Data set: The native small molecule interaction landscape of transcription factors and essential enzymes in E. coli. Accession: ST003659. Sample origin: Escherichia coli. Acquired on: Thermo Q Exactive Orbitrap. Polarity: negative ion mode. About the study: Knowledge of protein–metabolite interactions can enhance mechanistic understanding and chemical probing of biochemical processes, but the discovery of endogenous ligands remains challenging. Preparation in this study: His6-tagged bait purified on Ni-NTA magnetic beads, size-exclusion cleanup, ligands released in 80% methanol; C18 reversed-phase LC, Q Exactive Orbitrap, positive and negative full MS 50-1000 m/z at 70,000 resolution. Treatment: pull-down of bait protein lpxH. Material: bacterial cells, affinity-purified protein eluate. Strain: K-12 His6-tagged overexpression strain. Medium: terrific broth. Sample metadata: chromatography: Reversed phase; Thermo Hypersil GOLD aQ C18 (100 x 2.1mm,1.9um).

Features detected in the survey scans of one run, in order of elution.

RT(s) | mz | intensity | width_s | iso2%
396 | 411.347 | 5.0e4 | 6 | -
396 | 191.055 | 4.2e4 | 222 | -
396 | 261.222 | 2.6e4 | 214 | -
396 | 401.327 | 2.6e4 | 10 | -
396 | 123.080 | 2.4e4 | 139 | -
398 | 217.180 | 4.9e4 | 7 | -
398 | 311.223 | 4.3e4 | 50 | -
398 | 198.149 | 2.5e4 | 7 | -
399 | 355.204 | 1.2e5 | 6 | -
400 | 125.899 | 1.0e5 | 6 | -
400 | 181.086 | 3.3e4 | 308 | -
400 | 194.988 | 2.2e4 | 24 | -
401 | 304.191 | 6.5e4 | 5 | -
401 | 197.154 | 5.7e4 | 12 | -
401 | 387.192 | 5.0e4 | 5 | -
401 | 214.180 | 3.9e4 | 5 | -
401 | 325.238 | 3.7e4 | 6 | -
401 | 133.065 | 3.0e4 | 10 | -
401 | 301.038 | 2.8e4 | 46 | -
401 | 176.894 | 2.4e4 | 10 | -
401 | 161.035 | 2.2e4 | 203 | -
401 | 157.013 | 2.2e4 | 19 | -
403 | 315.254 | 5.1e4 | 11 | -
403 | 399.275 | 4.3e4 | 7 | -
403 | 191.110 | 3.0e4 | 16 | -
403 | 301.093 | 2.2e4 | 10 | -
404 | 212.092 | 2.0e4 | 27 | -
405 | 257.066 | 2.8e4 | 56 | -
405 | 150.956 | 2.4e4 | 7 | -
406 | 260.818 | 4.8e4 | 71 | -
406 | 167.850 | 4.6e4 | 87 | -
406 | 224.027 | 2.8e4 | 16 | -
406 | 228.983 | 2.3e4 | 11 | -
408 | 383.280 | 6.0e4 | 15 | -
408 | 453.395 | 5.7e4 | 5 | -
408 | 116.893 | 3.5e4 | 65 | -
408 | 270.215 | 3.2e4 | 37 | -
408 | 231.050 | 2.4e4 | 11 | -
408 | 298.246 | 2.4e4 | 5 | -
408 | 297.098 | 2.1e4 | 9 | -
409 | 447.134 | 1.2e5 | 6 | -
409 | 431.219 | 9.9e4 | 6 | -
409 | 327.254 | 4.7e4 | 6 | -
409 | 258.818 | 2.3e4 | 34 | -
410 | 150.008 | 3.6e4 | 10 | -
411 | 194.071 | 1.1e5 | 9 | -
411 | 177.040 | 8.8e4 | 20 | -
411 | 146.045 | 2.6e4 | 10 | -
411 | 358.993 | 2.3e4 | 12 | -
412 | 179.055 | 1.0e5 | 14 | -
412 | 279.127 | 7.7e4 | 25 | -
412 | 426.967 | 7.4e4 | 5 | -
412 | 262.818 | 6.2e4 | 88 | -
412 | 387.311 | 5.6e4 | 6 | -
412 | 245.154 | 5.0e4 | 6 | -
412 | 316.779 | 2.8e4 | 43 | -
412 | 143.914 | 2.7e4 | 79 | -
412 | 371.280 | 2.6e4 | 6 | -
412 | 242.867 | 2.4e4 | 7 | -
414 | 281.143 | 1.1e5 | 37 | -
414 | 380.032 | 4.0e4 | 29 | -
414 | 112.998 | 3.0e4 | 27 | -
414 | 474.966 | 2.8e4 | 5 | -
414 | 365.269 | 2.7e4 | 5 | -
414 | 283.228 | 2.6e4 | 11 | -
414 | 110.023 | 2.3e4 | 5 | -
415 | 123.007 | 3.7e4 | 357 | -
415 | 270.812 | 2.4e4 | 10 | -
415 | 118.040 | 2.3e4 | 11 | -
415 | 353.269 | 2.1e4 | 10 | -
416 | 314.939 | 6.4e4 | 5 | -
416 | 225.185 | 4.9e4 | 14 | -
416 | 212.165 | 4.6e4 | 10 | -
416 | 173.099 | 2.7e4 | 16 | -
416 | 185.111 | 2.6e4 | 14 | -
416 | 226.108 | 2.4e4 | 12 | -
416 | 331.000 | 2.4e4 | 10 | -
417 | 243.196 | 8.4e4 | 6 | -
417 | 316.935 | 7.6e4 | 5 | -
417 | 519.272 | 7.1e4 | 5 | -
417 | 161.099 | 6.3e4 | 26 | -
417 | 367.285 | 5.9e4 | 11 | -
417 | 385.296 | 4.0e4 | 14 | -
417 | 242.066 | 3.5e4 | 184 | -
417 | 230.945 | 3.5e4 | 45 | -
417 | 244.997 | 3.4e4 | 15 | -
417 | 394.764 | 2.3e4 | 9 | -
419 | 277.181 | 6.5e4 | 11 | -
419 | 167.037 | 4.5e4 | 10 | -
419 | 145.013 | 3.3e4 | 127 | -
419 | 157.013 | 2.5e4 | 6 | -
419 | 135.080 | 2.2e4 | 22 | -
420 | 355.285 | 1.1e5 | 7 | -
420 | 441.322 | 3.1e4 | 7 | -
420 | 144.054 | 2.5e4 | 29 | -
421 | 249.149 | 4.8e4 | 27 | -
421 | 205.126 | 4.0e4 | 25 | -
421 | 231.051 | 2.7e4 | 7 | -
421 | 240.087 | 2.2e4 | 10 | -
422 | 115.919 | 8.0e4 | 128 | -
422 | 151.057 | 6.0e4 | 33 | -
422 | 343.158 | 3.7e4 | 5 | -
422 | 387.166 | 3.5e4 | 15 | -
422 | 295.228 | 3.1e4 | 9 | -
422 | 162.913 | 3.0e4 | 61 | -
422 | 209.081 | 2.4e4 | 12 | -
424 | 425.327 | 5.9e4 | 15 | -
424 | 244.118 | 4.5e4 | 55 | -
424 | 293.124 | 3.5e4 | 33 | -
424 | 149.023 | 3.2e4 | 7 | -
425 | 163.075 | 1.2e5 | 42 | -
425 | 186.040 | 2.6e4 | 11 | -
426 | 369.301 | 7.1e4 | 10 | -
426 | 283.137 | 4.6e4 | 5 | -
426 | 239.201 | 3.4e4 | 7 | -
426 | 158.081 | 3.0e4 | 356 | -
427 | 371.316 | 7.5e4 | 5 | -
427 | 188.092 | 3.1e4 | 14 | -
427 | 369.192 | 2.7e4 | 10 | -
427 | 229.127 | 2.6e4 | 51 | -
429 | 127.896 | 6.3e4 | 99 | -
429 | 169.848 | 6.2e4 | 101 | -
429 | 212.834 | 5.0e4 | 73 | -
430 | 215.111 | 5.6e4 | 62 | -
430 | 245.030 | 5.4e4 | 47 | -
430 | 149.955 | 5.2e4 | 78 | -
430 | 205.071 | 4.7e4 | 226 | -
430 | 194.045 | 4.6e4 | 37 | -
430 | 357.174 | 4.1e4 | 6 | -
430 | 247.082 | 4.0e4 | 46 | -
430 | 158.045 | 4.0e4 | 98 | -
430 | 132.867 | 3.9e4 | 53 | -
430 | 343.230 | 3.8e4 | 24 | -
430 | 298.246 | 3.7e4 | 16 | -
430 | 157.032 | 3.7e4 | 67 | -
430 | 182.045 | 3.7e4 | 67 | -
430 | 196.061 | 3.5e4 | 46 | -
430 | 454.051 | 3.3e4 | 11 | -
430 | 257.066 | 3.3e4 | 10 | -
430 | 307.140 | 3.2e4 | 27 | -
430 | 149.951 | 3.2e4 | 56 | -
430 | 413.327 | 3.2e4 | 5 | -
430 | 369.155 | 3.0e4 | 10 | -
430 | 284.974 | 2.9e4 | 36 | -
430 | 212.092 | 2.9e4 | 15 | -
430 | 123.080 | 2.8e4 | 9 | -
430 | 391.198 | 2.7e4 | 5 | -
431 | 175.115 | 5.0e4 | 27 | -
431 | 305.124 | 3.7e4 | 56 | -
431 | 373.045 | 3.3e4 | 11 | -
431 | 309.153 | 3.1e4 | 6 | -
431 | 166.993 | 2.9e4 | 32 | -
431 | 143.914 | 2.7e4 | 15 | -
431 | 258.818 | 2.6e4 | 16 | -
432 | 179.055 | 9.5e4 | 11 | -
432 | 257.212 | 3.7e4 | 7 | -
432 | 227.055 | 3.5e4 | 34 | -
432 | 403.233 | 2.9e4 | 21 | -
432 | 429.212 | 2.9e4 | 11 | -
432 | 339.145 | 2.7e4 | 9 | -
432 | 180.066 | 2.5e4 | 28 | -
433 | 214.832 | 6.5e4 | 63 | -
433 | 234.157 | 4.6e4 | 58 | -
433 | 187.115 | 4.0e4 | 23 | -
433 | 355.140 | 3.1e4 | 8 | -
435 | 466.247 | 1.1e5 | 5 | -
435 | 349.130 | 7.6e4 | 7 | -
435 | 397.077 | 5.2e4 | 5 | -
435 | 219.142 | 5.2e4 | 26 | -
435 | 277.180 | 5.1e4 | 21 | -
435 | 191.107 | 5.0e4 | 52 | -
435 | 362.744 | 4.4e4 | 39 | -
435 | 300.152 | 3.7e4 | 5 | -
435 | 397.186 | 2.7e4 | 14 | -
436 | 673.419 | 1.1e5 | 8 | -
436 | 657.210 | 9.6e4 | 5 | -
436 | 500.198 | 8.6e4 | 5 | -
436 | 405.065 | 6.7e4 | 11 | -
436 | 409.331 | 4.6e4 | 5 | -
436 | 339.181 | 4.0e4 | 26 | -
436 | 165.055 | 4.0e4 | 282 | -
436 | 701.415 | 3.7e4 | 5 | -
436 | 671.404 | 3.2e4 | 5 | -
437 | 710.424 | 1.2e5 | 5 | -
437 | 265.037 | 6.2e4 | 6 | -
437 | 136.039 | 3.5e4 | 366 | -
438 | 125.899 | 1.2e5 | 10 | -
438 | 137.891 | 8.3e4 | 118 | -
438 | 563.299 | 3.9e4 | 6 | -
438 | 167.037 | 3.9e4 | 6 | -
438 | 607.325 | 3.7e4 | 5 | -
438 | 293.124 | 3.5e4 | 11 | -
438 | 270.811 | 3.3e4 | 13 | -
438 | 317.070 | 3.2e4 | 17 | -
439 | 132.899 | 1.1e5 | 69 | -
439 | 205.086 | 9.0e4 | 6 | -
439 | 175.075 | 8.5e4 | 5 | -
439 | 273.883 | 6.5e4 | 8 | -
439 | 316.779 | 4.7e4 | 22 | -
439 | 413.217 | 4.5e4 | 52 | -
